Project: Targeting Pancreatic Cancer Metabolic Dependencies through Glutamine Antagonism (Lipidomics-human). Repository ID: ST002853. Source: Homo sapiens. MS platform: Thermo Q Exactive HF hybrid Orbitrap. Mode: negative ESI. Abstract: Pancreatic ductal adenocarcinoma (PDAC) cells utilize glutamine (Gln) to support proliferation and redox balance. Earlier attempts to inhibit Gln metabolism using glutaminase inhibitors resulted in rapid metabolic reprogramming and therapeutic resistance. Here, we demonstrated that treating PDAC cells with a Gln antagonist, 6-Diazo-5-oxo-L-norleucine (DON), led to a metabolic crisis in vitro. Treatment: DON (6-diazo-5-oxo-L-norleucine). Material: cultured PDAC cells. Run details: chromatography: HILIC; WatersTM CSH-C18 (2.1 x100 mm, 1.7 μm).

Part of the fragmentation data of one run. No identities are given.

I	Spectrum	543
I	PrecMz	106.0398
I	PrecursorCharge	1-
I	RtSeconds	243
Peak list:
106.0398;1000
94.8559;23
65.0133;164
64.0180;175
60.9046;22

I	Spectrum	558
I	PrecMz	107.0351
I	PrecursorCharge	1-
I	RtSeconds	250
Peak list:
107.0351;905
84.1528;40
77.7893;40
77.7785;141
77.7686;200
77.7523;38
77.7501;41
77.7460;192
77.7327;107
77.7246;45
66.0082;60
65.0132;1000

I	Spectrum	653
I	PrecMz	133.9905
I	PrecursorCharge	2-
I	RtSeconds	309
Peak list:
133.9906;146
121.5468;61
121.5287;92
121.5094;46
121.4991;94
121.4862;51
121.4748;83
80.9640;1000
79.9563;74
77.7830;72
77.7739;97
77.7521;73
77.7466;43
77.7398;61

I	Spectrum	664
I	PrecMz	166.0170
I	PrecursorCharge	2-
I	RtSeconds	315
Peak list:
166.0169;1000
121.5426;14
121.5231;30
121.5017;19
121.4758;26
80.9639;27
79.9561;567
77.7827;17
77.7724;25
77.7483;23

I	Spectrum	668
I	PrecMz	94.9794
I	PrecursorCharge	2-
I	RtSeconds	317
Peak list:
94.9793;332
77.7827;23
77.7694;30
76.9688;1000

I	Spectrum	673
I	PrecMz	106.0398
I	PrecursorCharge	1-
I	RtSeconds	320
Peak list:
106.0398;1000
90.0469;46
76.0483;41
68.9391;43
65.0133;280
64.0180;176
51.9997;46

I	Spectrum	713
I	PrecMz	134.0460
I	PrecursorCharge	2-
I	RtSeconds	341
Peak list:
134.0460;1000
121.5441;51
121.5227;103
121.5007;68
121.4837;41
121.4733;85
121.4573;37
107.0351;311
92.0240;72
77.7793;35
77.7735;47
77.7679;61
77.7479;91
77.7349;41

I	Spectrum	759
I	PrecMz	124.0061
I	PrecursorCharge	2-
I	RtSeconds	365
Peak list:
124.0061;428
121.5407;29
121.5214;65
121.5007;38
121.4750;60
80.9637;46
79.9561;1000
77.7828;45
77.7728;37
77.7494;46
77.7364;39

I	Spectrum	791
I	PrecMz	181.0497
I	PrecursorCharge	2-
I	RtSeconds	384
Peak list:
181.0498;920
163.0390;1000
135.0439;705
134.0364;174
121.5252;162
121.5137;81
121.4975;96
121.4756;149
121.4539;84
119.0489;327
77.7796;76
77.7712;166
77.7461;79
72.9918;187

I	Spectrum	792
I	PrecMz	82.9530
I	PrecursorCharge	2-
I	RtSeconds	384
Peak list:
93.4868;5
82.9529;1000
77.7844;16
77.7788;11
77.7709;27
77.7610;7
77.7504;20
77.7393;11
77.7345;10
77.7277;6
77.7229;7
66.9580;105
65.7581;5
58.6388;6

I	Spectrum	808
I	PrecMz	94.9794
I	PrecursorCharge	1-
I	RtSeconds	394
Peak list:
94.9794;368
76.9688;1000

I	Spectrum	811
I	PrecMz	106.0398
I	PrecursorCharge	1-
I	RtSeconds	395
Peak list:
106.0399;1000
91.9926;57
71.0836;51
65.0133;144
64.0180;103
